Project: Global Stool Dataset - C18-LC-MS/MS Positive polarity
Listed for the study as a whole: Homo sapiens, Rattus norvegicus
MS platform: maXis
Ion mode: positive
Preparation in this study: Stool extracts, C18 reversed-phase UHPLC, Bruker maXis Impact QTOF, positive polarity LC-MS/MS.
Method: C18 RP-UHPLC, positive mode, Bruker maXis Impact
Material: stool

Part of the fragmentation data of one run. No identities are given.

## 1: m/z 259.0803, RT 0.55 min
100.0764 = 10 | 113.0177 = 10 | 129.0673 = 34 | 129.1011 = 10 | 132.1028 = 40 | 138.0117 = 10 | 143.1181 = 29 | 152.1068 = 11 | 155.0378 = 28 | 169.1329 = 14 | 196.1443 = 63 | 197.1289 = 100 | 198.1282 = 13 | 242.1506 = 66

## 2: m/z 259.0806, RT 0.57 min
101.0703 = 21 | 110.0705 = 15 | 113.0166 = 17 | 120.0818 = 17 | 129.0659 = 33 | 132.1023 = 41 | 143.1176 = 23 | 155.0389 = 34 | 169.1334 = 20 | 189.0273 = 16 | 196.1441 = 74 | 197.1288 = 100 | 242.1502 = 88 | 243.1446 = 14

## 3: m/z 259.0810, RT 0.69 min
102.0549 = 31 | 113.0171 = 45 | 113.0710 = 19 | 129.0671 = 29 | 132.1022 = 77 | 138.0119 = 48 | 147.0043 = 21 | 152.1074 = 17 | 155.0392 = 94 | 156.0417 = 21 | 175.1167 = 19 | 189.0258 = 42 | 197.1286 = 100 | 242.1499 = 42

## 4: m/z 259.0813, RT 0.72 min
102.0545 = 20 | 113.0163 = 31 | 129.1017 = 9 | 132.1019 = 74 | 138.0116 = 32 | 140.0072 = 10 | 155.0391 = 100 | 156.0412 = 11 | 160.0863 = 14 | 171.9990 = 10 | 189.0258 = 43 | 190.0291 = 10 | 197.1287 = 64 | 243.1343 = 10

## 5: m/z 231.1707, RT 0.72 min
116.0715 = 55 | 118.0853 = 46 | 130.0649 = 46 | 132.1016 = 41 | 134.0576 = 38 | 136.0727 = 35 | 142.1237 = 28 | 150.0969 = 29 | 184.0732 = 31 | 187.1422 = 44 | 200.0701 = 32 | 211.0557 = 32 | 215.0920 = 100 | 225.1265 = 28

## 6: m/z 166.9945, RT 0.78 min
102.0248 = 20 | 103.0324 = 10 | 103.0523 = 10 | 111.0017 = 6 | 113.0174 = 100 | 114.0247 = 78 | 120.0822 = 11 | 123.0421 = 13 | 138.0124 = 61 | 139.0183 = 23 | 150.0332 = 8 | 155.0376 = 59 | 156.0464 = 27 | 166.9929 = 7

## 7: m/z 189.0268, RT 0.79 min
104.0512 = 20 | 107.0573 = 11 | 109.0719 = 11 | 111.0001 = 13 | 113.0161 = 100 | 114.0221 = 40 | 115.0097 = 13 | 120.0337 = 11 | 138.0140 = 73 | 142.0519 = 13 | 147.0066 = 12 | 155.0376 = 68 | 156.0448 = 16 | 160.0823 = 16

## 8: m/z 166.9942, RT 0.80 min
102.0247 = 17 | 103.0319 = 14 | 105.0464 = 4 | 113.0163 = 100 | 114.0242 = 59 | 120.0809 = 7 | 122.0228 = 4 | 123.0444 = 9 | 133.0065 = 6 | 138.0117 = 50 | 139.0196 = 20 | 155.0387 = 38 | 156.0468 = 12 | 166.9944 = 6

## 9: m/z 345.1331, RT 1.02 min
126.0541 = 29 | 132.0432 = 37 | 132.1038 = 36 | 136.0757 = 37 | 154.0473 = 31 | 156.1004 = 40 | 159.0915 = 34 | 183.1144 = 63 | 189.0884 = 45 | 201.1243 = 44 | 284.1132 = 65 | 302.1245 = 66 | 327.1212 = 66 | 345.1317 = 100

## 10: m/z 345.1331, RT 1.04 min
126.0544 = 51 | 129.1046 = 45 | 130.0648 = 26 | 132.0444 = 54 | 136.0758 = 41 | 183.1128 = 48 | 189.0858 = 61 | 201.1254 = 40 | 259.1181 = 41 | 284.1149 = 100 | 302.1230 = 92 | 327.1170 = 100 | 328.1238 = 30 | 345.1297 = 88

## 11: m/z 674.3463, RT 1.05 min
172.0730 = 14 | 187.1073 = 14 | 226.1136 = 14 | 241.1288 = 19 | 269.1263 = 13 | 360.1953 = 14 | 441.1750 = 34 | 442.1715 = 14 | 458.1997 = 29 | 459.1968 = 24 | 558.2496 = 18 | 575.2903 = 17 | 657.3216 = 15 | 674.3464 = 100

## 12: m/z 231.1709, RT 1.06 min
91.0549 = 12 | 98.0614 = 9 | 102.0558 = 11 | 115.0475 = 12 | 116.0706 = 100 | 117.0739 = 13 | 120.0830 = 12 | 129.1031 = 12 | 132.0804 = 10 | 132.1041 = 17 | 135.0476 = 8 | 170.0609 = 10 | 171.0879 = 9 | 188.1077 = 8

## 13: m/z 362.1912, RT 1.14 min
129.1014 = 24 | 132.1031 = 24 | 140.0706 = 100 | 150.0913 = 24 | 158.0830 = 28 | 164.1081 = 24 | 185.0895 = 31 | 186.1108 = 24 | 187.1092 = 24 | 188.0719 = 23 | 200.1271 = 45 | 203.1031 = 69 | 218.1369 = 22 | 309.1795 = 28

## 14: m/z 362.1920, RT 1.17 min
102.0556 = 30 | 112.0767 = 30 | 120.0818 = 29 | 132.1013 = 38 | 140.0709 = 100 | 158.0825 = 42 | 167.0800 = 28 | 168.0990 = 29 | 185.0920 = 70 | 186.1117 = 47 | 200.1285 = 41 | 203.1036 = 53 | 233.1473 = 31 | 309.1810 = 27

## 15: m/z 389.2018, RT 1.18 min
102.0547 = 52 | 129.0664 = 35 | 132.1018 = 28 | 147.0758 = 32 | 167.0810 = 72 | 187.1104 = 37 | 188.0711 = 75 | 195.0774 = 48 | 197.1273 = 100 | 213.0875 = 42 | 230.1381 = 52 | 231.0960 = 65 | 231.1666 = 43 | 243.1364 = 45

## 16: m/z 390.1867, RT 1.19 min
102.0544 = 100 | 120.0823 = 45 | 129.1026 = 62 | 130.0505 = 47 | 132.1036 = 70 | 159.0809 = 48 | 167.0811 = 72 | 195.0762 = 70 | 197.1292 = 57 | 216.1226 = 74 | 230.1365 = 63 | 231.0997 = 96 | 243.1338 = 67 | 309.1815 = 67

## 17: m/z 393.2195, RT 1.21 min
116.0722 = 40 | 120.0812 = 56 | 130.0492 = 37 | 136.0749 = 59 | 146.0596 = 35 | 150.0912 = 47 | 164.1087 = 43 | 187.1068 = 53 | 188.0702 = 100 | 212.1262 = 34 | 216.1241 = 89 | 230.1393 = 66 | 309.1795 = 96 | 357.2032 = 47

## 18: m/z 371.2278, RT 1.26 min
110.0686 = 8 | 116.0699 = 6 | 136.0760 = 6 | 141.1069 = 6 | 157.1346 = 20 | 159.1083 = 6 | 164.0686 = 6 | 187.1077 = 100 | 188.1099 = 14 | 199.1811 = 6 | 209.1126 = 6 | 227.0818 = 6 | 253.1213 = 7 | 261.1474 = 5

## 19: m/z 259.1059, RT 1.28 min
110.0687 = 37 | 122.0589 = 38 | 126.0371 = 24 | 129.1049 = 25 | 144.0809 = 100 | 150.0509 = 21 | 155.0594 = 25 | 159.0920 = 44 | 166.1332 = 22 | 170.0615 = 54 | 184.1381 = 24 | 196.0755 = 21 | 198.1090 = 20 | 217.0932 = 20

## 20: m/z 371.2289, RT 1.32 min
120.0819 = 7 | 129.1026 = 8 | 136.0752 = 11 | 157.1335 = 23 | 159.1134 = 7 | 170.0627 = 8 | 173.1280 = 7 | 187.1082 = 100 | 188.1114 = 10 | 192.0628 = 8 | 197.1080 = 7 | 213.1221 = 10 | 281.1935 = 7 | 301.1549 = 7

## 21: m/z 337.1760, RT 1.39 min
110.0693 = 9 | 120.0800 = 19 | 129.1008 = 13 | 136.0751 = 21 | 144.0809 = 12 | 144.1016 = 100 | 145.0833 = 12 | 145.1045 = 10 | 155.0388 = 26 | 176.1054 = 17 | 178.0886 = 9 | 182.0779 = 9 | 189.0252 = 29 | 239.1072 = 9

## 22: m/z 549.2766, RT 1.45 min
136.0749 = 39 | 174.9399 = 26 | 180.0624 = 60 | 183.1105 = 40 | 185.0926 = 30 | 201.1196 = 26 | 219.1345 = 25 | 221.0930 = 55 | 257.1145 = 31 | 281.1148 = 44 | 289.1405 = 25 | 299.1251 = 100 | 331.1491 = 27 | 332.1677 = 29

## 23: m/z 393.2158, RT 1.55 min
120.0809 = 96 | 126.0550 = 22 | 136.0758 = 100 | 155.0392 = 19 | 164.1052 = 23 | 180.0999 = 21 | 213.0860 = 22 | 215.1191 = 18 | 216.1232 = 35 | 230.1413 = 21 | 233.1646 = 21 | 249.1595 = 20 | 307.1666 = 19 | 309.1800 = 29

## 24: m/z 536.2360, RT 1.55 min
120.0856 = 25 | 136.0760 = 58 | 157.0603 = 22 | 171.0810 = 18 | 185.0935 = 19 | 187.0731 = 21 | 187.1070 = 20 | 207.1134 = 41 | 213.0861 = 42 | 214.0906 = 28 | 217.0839 = 16 | 295.1627 = 16 | 302.1351 = 100 | 303.1388 = 22

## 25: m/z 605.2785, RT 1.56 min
127.0478 = 21 | 161.0907 = 28 | 197.1318 = 24 | 199.0692 = 59 | 201.1233 = 100 | 217.0791 = 40 | 229.1152 = 66 | 230.1166 = 26 | 270.1065 = 61 | 337.8201 = 21 | 344.1487 = 28 | 385.1343 = 21 | 385.2213 = 21 | 445.1958 = 30

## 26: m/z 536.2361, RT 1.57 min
120.0800 = 18 | 136.0756 = 47 | 159.0926 = 17 | 166.0895 = 16 | 173.0902 = 17 | 185.0905 = 28 | 186.0992 = 16 | 205.0846 = 29 | 207.1164 = 22 | 217.0808 = 20 | 243.1340 = 23 | 302.1339 = 100 | 303.1399 = 24 | 534.2456 = 24

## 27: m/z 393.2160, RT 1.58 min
116.0719 = 19 | 120.0807 = 100 | 121.0841 = 20 | 130.0630 = 24 | 136.0755 = 83 | 137.0749 = 19 | 146.0608 = 20 | 150.0934 = 24 | 153.0634 = 22 | 155.0370 = 26 | 219.1469 = 22 | 230.1379 = 38 | 233.1649 = 40 | 311.1671 = 21

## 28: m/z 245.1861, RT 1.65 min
118.0651 = 14 | 120.0810 = 11 | 129.0697 = 31 | 130.0632 = 22 | 142.0645 = 15 | 143.0688 = 11 | 144.0810 = 12 | 146.0599 = 24 | 149.0442 = 12 | 154.0640 = 15 | 155.0695 = 12 | 156.0812 = 100 | 170.0610 = 12 | 188.0709 = 13

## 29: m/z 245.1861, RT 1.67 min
128.0593 = 16 | 129.0713 = 50 | 130.0637 = 26 | 144.0794 = 34 | 146.0586 = 25 | 154.0650 = 18 | 156.0804 = 100 | 157.0855 = 11 | 160.0770 = 18 | 170.0589 = 14 | 173.0770 = 12 | 174.0909 = 21 | 186.0921 = 11 | 188.0685 = 14

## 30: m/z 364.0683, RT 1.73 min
102.0542 = 7 | 113.0170 = 26 | 119.0488 = 9 | 120.0800 = 25 | 129.1020 = 12 | 136.0758 = 62 | 138.0126 = 25 | 150.0928 = 7 | 155.0384 = 100 | 155.0788 = 9 | 189.0258 = 63 | 191.0193 = 7 | 249.1588 = 12 | 250.1591 = 7

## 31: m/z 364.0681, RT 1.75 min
113.0165 = 38 | 120.0821 = 31 | 129.1050 = 7 | 136.0759 = 100 | 137.0781 = 7 | 138.0126 = 29 | 155.0389 = 100 | 156.0423 = 8 | 186.1112 = 8 | 189.0258 = 89 | 190.0269 = 9 | 191.0227 = 8 | 215.0402 = 7 | 249.1585 = 11

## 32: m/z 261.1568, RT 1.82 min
107.0506 = 17 | 120.0817 = 25 | 129.1016 = 15 | 132.0804 = 17 | 142.0672 = 41 | 145.0759 = 29 | 146.0596 = 44 | 159.0902 = 36 | 170.0596 = 100 | 171.0628 = 22 | 185.0929 = 19 | 188.0704 = 65 | 206.0152 = 16 | 215.1408 = 16

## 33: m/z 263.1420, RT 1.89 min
103.0537 = 13 | 110.0713 = 8 | 118.0656 = 22 | 120.0811 = 100 | 121.0857 = 8 | 130.0653 = 8 | 135.0890 = 8 | 144.0788 = 19 | 146.0621 = 10 | 167.0867 = 8 | 170.0602 = 23 | 171.0616 = 9 | 188.0709 = 24 | 189.0734 = 9

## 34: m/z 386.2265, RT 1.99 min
110.0706 = 62 | 120.0786 = 15 | 136.0732 = 20 | 143.1160 = 17 | 156.0796 = 23 | 203.0304 = 15 | 209.0592 = 15 | 222.0759 = 14 | 228.1323 = 15 | 268.1025 = 18 | 324.1332 = 15 | 342.2415 = 14 | 343.1639 = 17 | 386.2282 = 100

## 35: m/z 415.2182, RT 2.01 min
124.0389 = 18 | 129.1015 = 27 | 142.0496 = 14 | 159.0801 = 16 | 171.1115 = 15 | 183.1519 = 13 | 188.1086 = 16 | 199.1211 = 14 | 214.1148 = 13 | 219.1317 = 14 | 229.1190 = 25 | 229.1553 = 100 | 230.1609 = 19 | 245.1144 = 30

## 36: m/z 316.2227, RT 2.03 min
107.0471 = 18 | 116.0741 = 27 | 120.0807 = 27 | 128.1061 = 17 | 129.1054 = 22 | 130.0661 = 18 | 144.0811 = 33 | 170.0591 = 23 | 171.1488 = 72 | 173.1292 = 100 | 188.0718 = 36 | 195.1111 = 23 | 217.1552 = 19 | 270.0729 = 17

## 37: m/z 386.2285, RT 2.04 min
110.0716 = 68 | 129.1037 = 20 | 136.0753 = 23 | 149.0603 = 16 | 156.0775 = 36 | 157.1068 = 20 | 159.1122 = 39 | 173.1236 = 17 | 205.0693 = 22 | 207.1153 = 17 | 321.1130 = 19 | 329.1432 = 18 | 340.2220 = 45 | 386.2257 = 100

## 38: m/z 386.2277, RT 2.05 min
110.0712 = 51 | 121.0399 = 20 | 129.1036 = 28 | 136.0756 = 25 | 140.0878 = 16 | 156.0768 = 25 | 167.0749 = 18 | 171.1082 = 16 | 174.0971 = 16 | 225.1718 = 16 | 229.1546 = 22 | 282.1377 = 20 | 340.2236 = 94 | 386.2314 = 100

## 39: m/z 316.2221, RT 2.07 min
107.0492 = 19 | 110.0715 = 17 | 116.0686 = 18 | 128.1073 = 14 | 129.1026 = 22 | 146.0618 = 18 | 156.1012 = 15 | 159.1116 = 18 | 171.1500 = 33 | 173.1287 = 100 | 187.0578 = 12 | 188.0701 = 17 | 199.1466 = 12 | 213.0952 = 12

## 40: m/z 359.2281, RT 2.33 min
102.0552 = 23 | 132.1009 = 16 | 138.0910 = 29 | 156.1017 = 42 | 159.0901 = 30 | 182.1280 = 33 | 183.1123 = 100 | 196.1441 = 71 | 197.1290 = 70 | 200.1373 = 21 | 201.1228 = 87 | 214.1550 = 24 | 215.1398 = 36 | 229.1181 = 16

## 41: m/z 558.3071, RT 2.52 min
129.1025 = 19 | 130.0506 = 27 | 147.0743 = 18 | 157.1014 = 15 | 157.1339 = 20 | 181.0987 = 27 | 185.1639 = 70 | 187.1067 = 49 | 201.1248 = 18 | 202.0849 = 18 | 209.0921 = 24 | 213.1618 = 36 | 217.1180 = 100 | 229.1527 = 21

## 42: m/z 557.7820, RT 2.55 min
127.0859 = 17 | 147.0758 = 44 | 157.0960 = 30 | 185.0917 = 24 | 185.1649 = 74 | 187.1086 = 65 | 213.0887 = 28 | 213.1607 = 27 | 214.1599 = 17 | 217.1185 = 100 | 229.1212 = 18 | 346.1576 = 20 | 372.1683 = 21 | 414.2070 = 24

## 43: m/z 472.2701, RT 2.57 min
116.0713 = 26 | 129.1005 = 40 | 136.0760 = 43 | 147.0766 = 52 | 187.0743 = 29 | 187.1047 = 67 | 201.1235 = 31 | 228.1343 = 29 | 229.1181 = 31 | 243.1341 = 36 | 244.1303 = 100 | 328.1982 = 36 | 364.1945 = 31 | 472.2734 = 30

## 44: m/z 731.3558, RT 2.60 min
171.1121 = 33 | 187.1097 = 86 | 189.0825 = 30 | 214.1219 = 26 | 216.0976 = 51 | 217.0817 = 64 | 228.1345 = 44 | 234.0993 = 28 | 288.1523 = 35 | 329.1794 = 60 | 330.1621 = 59 | 444.2051 = 36 | 527.2410 = 28 | 545.2528 = 100

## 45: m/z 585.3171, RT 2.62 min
110.0707 = 8 | 136.0752 = 12 | 137.0731 = 7 | 212.1031 = 8 | 225.1705 = 7 | 227.1069 = 10 | 245.1138 = 100 | 246.1190 = 11 | 270.1885 = 14 | 285.1545 = 8 | 325.1078 = 8 | 392.2448 = 7 | 406.2375 = 8 | 441.2656 = 7

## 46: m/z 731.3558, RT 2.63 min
187.1078 = 100 | 188.1049 = 25 | 189.0864 = 18 | 216.0989 = 40 | 217.0828 = 44 | 228.1340 = 24 | 288.1538 = 22 | 329.1859 = 18 | 330.1689 = 18 | 384.1906 = 21 | 444.2097 = 30 | 527.2434 = 35 | 545.2570 = 56 | 731.3552 = 23

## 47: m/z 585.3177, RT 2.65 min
129.1017 = 7 | 136.0739 = 6 | 173.0942 = 6 | 187.1066 = 11 | 225.1725 = 6 | 227.1075 = 8 | 230.1120 = 7 | 245.1135 = 100 | 246.1154 = 12 | 270.1912 = 6 | 359.1559 = 6 | 363.7319 = 12 | 392.2438 = 6 | 585.3239 = 7

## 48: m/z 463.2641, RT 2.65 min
120.0798 = 50 | 129.1019 = 50 | 136.0752 = 45 | 159.1125 = 71 | 173.1263 = 47 | 174.1325 = 28 | 183.1134 = 32 | 187.1082 = 100 | 197.1306 = 30 | 201.1230 = 32 | 204.0950 = 29 | 215.1392 = 39 | 217.1355 = 29 | 251.1072 = 29

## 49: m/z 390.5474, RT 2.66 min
112.0870 = 36 | 120.0817 = 47 | 129.1027 = 66 | 136.0761 = 49 | 157.1088 = 53 | 183.1483 = 51 | 210.1573 = 37 | 215.1387 = 50 | 225.1712 = 100 | 242.1967 = 52 | 245.1128 = 65 | 270.1919 = 71 | 287.2200 = 45 | 363.7362 = 42

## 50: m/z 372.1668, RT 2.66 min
108.0547 = 45 | 110.0708 = 88 | 129.1007 = 47 | 134.0710 = 100 | 147.1068 = 35 | 156.0787 = 38 | 162.0638 = 40 | 179.0931 = 79 | 198.1147 = 33 | 201.1225 = 45 | 215.1386 = 33 | 227.0997 = 34 | 301.1306 = 63 | 327.1449 = 60

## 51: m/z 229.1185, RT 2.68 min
115.0545 = 10 | 117.0558 = 11 | 118.0653 = 10 | 130.0653 = 30 | 143.0725 = 67 | 144.0795 = 11 | 146.0609 = 13 | 154.0649 = 12 | 156.0803 = 14 | 157.0874 = 14 | 158.0955 = 100 | 159.0977 = 20 | 168.0806 = 24 | 172.0745 = 11

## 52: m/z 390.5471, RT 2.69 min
120.0799 = 47 | 129.1021 = 48 | 136.0743 = 58 | 141.0667 = 29 | 157.1067 = 45 | 183.1492 = 37 | 197.1277 = 38 | 225.1713 = 100 | 226.0808 = 26 | 242.1987 = 74 | 245.1126 = 47 | 270.1918 = 77 | 287.2191 = 27 | 363.7382 = 37

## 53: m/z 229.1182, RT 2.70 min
118.0643 = 15 | 130.0643 = 43 | 143.0732 = 79 | 144.0784 = 12 | 146.0590 = 11 | 156.0822 = 14 | 157.0863 = 18 | 158.0962 = 100 | 159.0997 = 9 | 167.0708 = 12 | 168.0803 = 44 | 169.0852 = 7 | 196.0734 = 7 | 214.0833 = 7

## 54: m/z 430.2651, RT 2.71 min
120.0819 = 29 | 129.1009 = 34 | 143.1179 = 100 | 147.0769 = 22 | 155.0804 = 28 | 157.1321 = 31 | 171.1127 = 77 | 175.0845 = 21 | 186.1245 = 23 | 197.1304 = 29 | 199.1803 = 23 | 215.1393 = 83 | 228.1336 = 40 | 272.1602 = 25

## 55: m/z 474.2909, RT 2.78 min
129.1027 = 25 | 130.0502 = 37 | 142.1213 = 12 | 147.0768 = 100 | 187.1438 = 74 | 197.1283 = 36 | 200.1377 = 9 | 201.1208 = 36 | 215.1392 = 38 | 229.1179 = 12 | 244.0930 = 11 | 260.1606 = 36 | 261.1524 = 11 | 310.2097 = 10

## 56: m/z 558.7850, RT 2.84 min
157.1333 = 100 | 175.1175 = 39 | 185.1283 = 45 | 186.1235 = 52 | 200.1389 = 90 | 213.0887 = 32 | 216.0957 = 33 | 228.1325 = 77 | 230.1149 = 76 | 244.0914 = 30 | 299.1720 = 60 | 344.1799 = 28 | 347.2035 = 32 | 476.2442 = 33

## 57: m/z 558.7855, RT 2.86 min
157.1333 = 100 | 158.0919 = 18 | 169.0964 = 16 | 175.1190 = 62 | 185.1273 = 59 | 186.1237 = 56 | 200.1395 = 28 | 214.1196 = 16 | 228.1346 = 38 | 229.1289 = 23 | 230.1147 = 19 | 244.0933 = 22 | 299.1721 = 48 | 347.2045 = 26

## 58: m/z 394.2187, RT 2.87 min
115.0863 = 15 | 118.0866 = 20 | 120.0826 = 25 | 129.1016 = 35 | 136.0751 = 44 | 152.0697 = 15 | 183.1487 = 17 | 185.1039 = 25 | 199.1076 = 20 | 241.1299 = 27 | 253.1654 = 100 | 269.1216 = 17 | 369.1892 = 18 | 386.2170 = 26

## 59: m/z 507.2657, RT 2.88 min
129.1017 = 33 | 136.0752 = 45 | 148.0596 = 26 | 197.1282 = 25 | 199.1073 = 23 | 201.1243 = 31 | 215.1382 = 45 | 228.1285 = 24 | 240.1369 = 25 | 244.0921 = 45 | 245.1120 = 100 | 309.1676 = 23 | 400.1819 = 23 | 486.2705 = 28

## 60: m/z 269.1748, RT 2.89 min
105.0695 = 77 | 107.0853 = 53 | 119.0861 = 69 | 131.0844 = 67 | 133.1015 = 100 | 135.0796 = 57 | 145.1010 = 56 | 147.1163 = 67 | 159.1155 = 47 | 173.1323 = 70 | 175.1123 = 55 | 179.1069 = 91 | 191.1429 = 47 | 193.1231 = 45

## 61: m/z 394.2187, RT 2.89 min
110.0706 = 34 | 120.0806 = 100 | 129.1026 = 28 | 136.0761 = 93 | 137.0790 = 27 | 150.0583 = 26 | 183.1466 = 25 | 209.0496 = 64 | 213.0869 = 24 | 231.1139 = 27 | 241.1303 = 31 | 243.0362 = 62 | 249.1570 = 30 | 253.1650 = 76

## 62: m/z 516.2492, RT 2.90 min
120.0788 = 45 | 130.0640 = 44 | 141.1015 = 94 | 145.0972 = 56 | 158.0954 = 36 | 159.0919 = 65 | 169.0962 = 71 | 173.0915 = 81 | 215.1405 = 54 | 230.0779 = 35 | 234.1073 = 41 | 284.1272 = 47 | 326.1593 = 61 | 430.2047 = 100

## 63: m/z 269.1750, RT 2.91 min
105.0704 = 77 | 107.0863 = 51 | 109.1015 = 36 | 119.0854 = 62 | 131.0848 = 38 | 133.1008 = 100 | 135.0805 = 36 | 145.1020 = 61 | 147.1174 = 64 | 173.1319 = 43 | 179.1067 = 77 | 191.1431 = 38 | 193.1220 = 52 | 233.1532 = 43

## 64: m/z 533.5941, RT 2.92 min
110.0705 = 100 | 120.0809 = 45 | 129.1018 = 40 | 156.0761 = 39 | 201.1242 = 42 | 227.0833 = 73 | 245.0965 = 44 | 245.1863 = 99 | 246.0725 = 45 | 253.0932 = 49 | 254.1619 = 37 | 322.1161 = 39 | 340.1232 = 59 | 454.1694 = 45

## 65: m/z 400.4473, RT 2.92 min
110.0711 = 100 | 120.0800 = 39 | 129.1025 = 26 | 133.0603 = 30 | 136.0759 = 18 | 197.1279 = 24 | 201.1242 = 24 | 207.0868 = 19 | 225.0971 = 34 | 236.0680 = 26 | 252.1104 = 25 | 253.0943 = 61 | 254.1629 = 18 | 322.1144 = 27

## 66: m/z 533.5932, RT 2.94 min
110.0713 = 49 | 120.0816 = 55 | 129.1023 = 43 | 173.1274 = 51 | 186.1243 = 29 | 201.1244 = 29 | 227.0832 = 100 | 228.1328 = 29 | 245.0961 = 52 | 245.1861 = 73 | 252.1055 = 35 | 340.1278 = 41 | 454.1721 = 30 | 471.1943 = 28

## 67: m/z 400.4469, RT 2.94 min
110.0716 = 100 | 120.0808 = 40 | 129.1011 = 45 | 133.0619 = 20 | 165.0761 = 29 | 195.0724 = 22 | 201.1238 = 27 | 225.0966 = 27 | 226.0809 = 25 | 229.1508 = 23 | 253.0942 = 47 | 254.1617 = 24 | 322.1131 = 33 | 340.1272 = 26

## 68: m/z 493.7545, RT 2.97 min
136.0747 = 59 | 184.0726 = 50 | 185.0561 = 48 | 195.0786 = 40 | 197.1299 = 50 | 230.0757 = 100 | 254.1245 = 70 | 271.1514 = 59 | 316.1495 = 73 | 385.1927 = 81 | 402.2191 = 70 | 466.1635 = 41 | 483.1897 = 52 | 485.2550 = 69

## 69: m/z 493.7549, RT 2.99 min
112.0858 = 74 | 129.1011 = 53 | 184.0704 = 60 | 185.0564 = 70 | 197.1279 = 52 | 202.0843 = 66 | 230.0766 = 75 | 254.1236 = 82 | 271.1498 = 64 | 299.1215 = 63 | 371.6664 = 54 | 385.1925 = 80 | 402.2200 = 62 | 485.2568 = 100

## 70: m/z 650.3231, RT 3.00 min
101.0713 = 50 | 140.0821 = 44 | 168.0776 = 45 | 169.0609 = 53 | 186.0864 = 100 | 201.1204 = 36 | 229.1169 = 49 | 243.1091 = 38 | 297.1207 = 96 | 464.2042 = 39 | 519.2347 = 53 | 641.3226 = 39 | 641.8130 = 40 | 650.3187 = 36

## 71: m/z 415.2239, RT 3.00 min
110.0712 = 19 | 129.1016 = 28 | 136.0753 = 16 | 142.1226 = 23 | 185.1006 = 23 | 187.1066 = 21 | 187.1434 = 100 | 199.1798 = 26 | 201.1255 = 21 | 237.1334 = 17 | 254.1621 = 20 | 272.1706 = 16 | 352.1572 = 22 | 387.1977 = 37

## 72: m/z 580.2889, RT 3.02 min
120.0809 = 8 | 127.0862 = 14 | 129.1024 = 13 | 141.1023 = 22 | 169.0973 = 17 | 186.1236 = 100 | 187.1248 = 9 | 214.1184 = 21 | 216.0973 = 10 | 224.1041 = 7 | 244.0922 = 8 | 385.2222 = 8 | 473.2828 = 10 | 574.3275 = 14

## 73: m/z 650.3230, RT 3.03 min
101.0716 = 51 | 129.0658 = 39 | 136.0751 = 95 | 168.0761 = 41 | 169.0609 = 75 | 186.0866 = 100 | 249.1597 = 76 | 258.1076 = 37 | 297.1196 = 87 | 357.1771 = 39 | 447.1782 = 38 | 511.2107 = 37 | 519.2215 = 45 | 641.3183 = 56

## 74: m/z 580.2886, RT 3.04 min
120.0812 = 10 | 127.0864 = 14 | 129.1023 = 6 | 141.1017 = 31 | 169.0966 = 23 | 186.1227 = 100 | 187.1267 = 10 | 197.0924 = 7 | 214.1190 = 20 | 235.1060 = 7 | 244.0936 = 14 | 402.2554 = 6 | 473.2818 = 7 | 574.3271 = 17

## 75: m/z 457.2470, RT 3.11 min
112.0875 = 53 | 120.0829 = 68 | 129.1023 = 97 | 136.0759 = 100 | 141.0644 = 51 | 155.0410 = 45 | 158.0924 = 63 | 173.1308 = 37 | 175.1185 = 86 | 229.1541 = 48 | 231.0943 = 37 | 247.1025 = 43 | 257.1593 = 41 | 402.2423 = 38

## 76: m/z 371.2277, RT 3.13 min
108.0559 = 20 | 129.0667 = 39 | 129.1027 = 37 | 130.0502 = 26 | 136.0745 = 33 | 156.0749 = 31 | 169.1311 = 42 | 170.0616 = 18 | 196.1445 = 100 | 197.1297 = 59 | 214.1095 = 20 | 214.1550 = 31 | 224.1388 = 25 | 281.1427 = 21

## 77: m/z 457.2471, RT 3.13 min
110.0716 = 27 | 116.0708 = 35 | 120.0815 = 64 | 129.1021 = 63 | 136.0765 = 100 | 155.0365 = 36 | 158.0934 = 42 | 171.1118 = 31 | 173.1300 = 31 | 175.1186 = 62 | 183.1114 = 38 | 213.1547 = 36 | 229.1542 = 27 | 455.1927 = 29

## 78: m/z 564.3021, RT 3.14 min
129.1022 = 9 | 130.0654 = 8 | 136.0755 = 30 | 187.1073 = 100 | 187.1438 = 56 | 188.1109 = 10 | 188.1469 = 9 | 201.1252 = 10 | 209.1027 = 15 | 215.1392 = 34 | 261.1245 = 12 | 279.1350 = 9 | 350.1702 = 17 | 351.1753 = 10

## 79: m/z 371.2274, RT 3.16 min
120.0806 = 30 | 129.0643 = 33 | 129.1010 = 55 | 133.0859 = 37 | 136.0761 = 60 | 143.1177 = 37 | 150.0548 = 32 | 152.1080 = 31 | 159.0917 = 39 | 169.1331 = 58 | 196.1440 = 100 | 197.1272 = 96 | 214.1053 = 36 | 214.1543 = 37

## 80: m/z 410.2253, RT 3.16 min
110.0714 = 46 | 120.0812 = 72 | 129.1023 = 49 | 136.0757 = 100 | 144.0693 = 23 | 147.0762 = 27 | 156.0785 = 35 | 171.0773 = 35 | 197.1273 = 27 | 198.0552 = 35 | 226.1206 = 21 | 231.1127 = 35 | 251.1089 = 23 | 287.1508 = 30

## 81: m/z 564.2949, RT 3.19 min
127.0855 = 21 | 129.1023 = 19 | 136.0755 = 33 | 141.1029 = 48 | 169.0966 = 30 | 185.1263 = 27 | 186.1236 = 100 | 187.1081 = 92 | 187.1452 = 49 | 214.1178 = 52 | 215.1381 = 33 | 227.1023 = 32 | 235.1160 = 18 | 350.1684 = 19

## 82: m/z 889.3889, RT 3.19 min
287.0960 = 22 | 298.0689 = 23 | 373.1303 = 22 | 402.1221 = 66 | 419.1526 = 42 | 513.1580 = 31 | 530.1837 = 42 | 642.1974 = 38 | 659.2215 = 96 | 660.2264 = 28 | 755.2858 = 30 | 772.3076 = 52 | 871.3822 = 27 | 889.3857 = 100

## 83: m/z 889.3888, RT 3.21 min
230.0775 = 50 | 244.0908 = 22 | 258.1111 = 28 | 385.0988 = 23 | 402.1245 = 44 | 419.1519 = 32 | 530.1801 = 43 | 545.1823 = 22 | 642.2029 = 40 | 659.2266 = 79 | 660.2258 = 23 | 755.2853 = 24 | 772.3089 = 52 | 889.3890 = 100

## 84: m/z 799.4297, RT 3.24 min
157.1087 = 4 | 183.1223 = 6 | 211.1200 = 7 | 313.2313 = 4 | 324.2035 = 4 | 341.2308 = 4 | 342.1263 = 4 | 459.2025 = 10 | 536.2849 = 4 | 553.3112 = 13 | 554.3077 = 4 | 700.3625 = 10 | 782.4035 = 6 | 799.4286 = 100

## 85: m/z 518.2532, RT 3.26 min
102.0547 = 10 | 120.0819 = 12 | 129.1026 = 16 | 136.0753 = 16 | 141.1046 = 11 | 143.1169 = 14 | 181.0980 = 10 | 187.1073 = 100 | 195.1125 = 13 | 209.0901 = 9 | 215.1379 = 8 | 229.1526 = 9 | 265.1175 = 12 | 324.1537 = 7

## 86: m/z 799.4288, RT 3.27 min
120.0823 = 4 | 183.1211 = 6 | 313.2319 = 5 | 322.1385 = 4 | 377.1429 = 5 | 426.1947 = 4 | 458.2545 = 4 | 459.2097 = 8 | 538.2913 = 5 | 553.3061 = 14 | 700.3656 = 6 | 782.3996 = 5 | 783.4078 = 5 | 799.4286 = 100

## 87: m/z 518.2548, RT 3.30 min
120.0822 = 29 | 129.1026 = 96 | 136.0755 = 64 | 143.1189 = 50 | 157.1025 = 29 | 159.0902 = 64 | 169.0973 = 29 | 173.1268 = 37 | 185.1638 = 43 | 187.1083 = 100 | 201.1218 = 46 | 209.0905 = 35 | 229.1541 = 63 | 279.1375 = 30

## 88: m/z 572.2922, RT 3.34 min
183.1490 = 23 | 185.0919 = 25 | 213.0871 = 89 | 214.0909 = 22 | 217.0819 = 27 | 229.1181 = 50 | 245.0763 = 31 | 326.1711 = 25 | 342.1271 = 84 | 343.1315 = 23 | 455.2098 = 21 | 459.2071 = 100 | 460.2141 = 28 | 572.2919 = 66

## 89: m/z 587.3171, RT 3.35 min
101.0700 = 8 | 116.0703 = 12 | 120.0803 = 15 | 181.0965 = 6 | 200.1382 = 6 | 201.1212 = 5 | 209.0921 = 8 | 213.1229 = 100 | 214.1266 = 17 | 219.1484 = 28 | 229.1501 = 5 | 247.1438 = 11 | 323.1704 = 9 | 375.2030 = 9

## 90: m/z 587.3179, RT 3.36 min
101.0704 = 7 | 116.0707 = 12 | 120.0807 = 16 | 181.0956 = 7 | 208.1070 = 5 | 209.0942 = 10 | 213.1233 = 100 | 214.1251 = 11 | 219.1485 = 25 | 220.1524 = 5 | 229.1554 = 6 | 247.1411 = 13 | 323.1707 = 11 | 375.2013 = 8

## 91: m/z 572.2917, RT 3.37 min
136.0753 = 27 | 183.1500 = 32 | 185.0910 = 38 | 201.1221 = 26 | 211.1456 = 26 | 213.0863 = 98 | 217.0796 = 34 | 229.1187 = 63 | 245.0753 = 57 | 326.1733 = 34 | 342.1283 = 76 | 455.2130 = 27 | 459.2072 = 100 | 572.2916 = 64
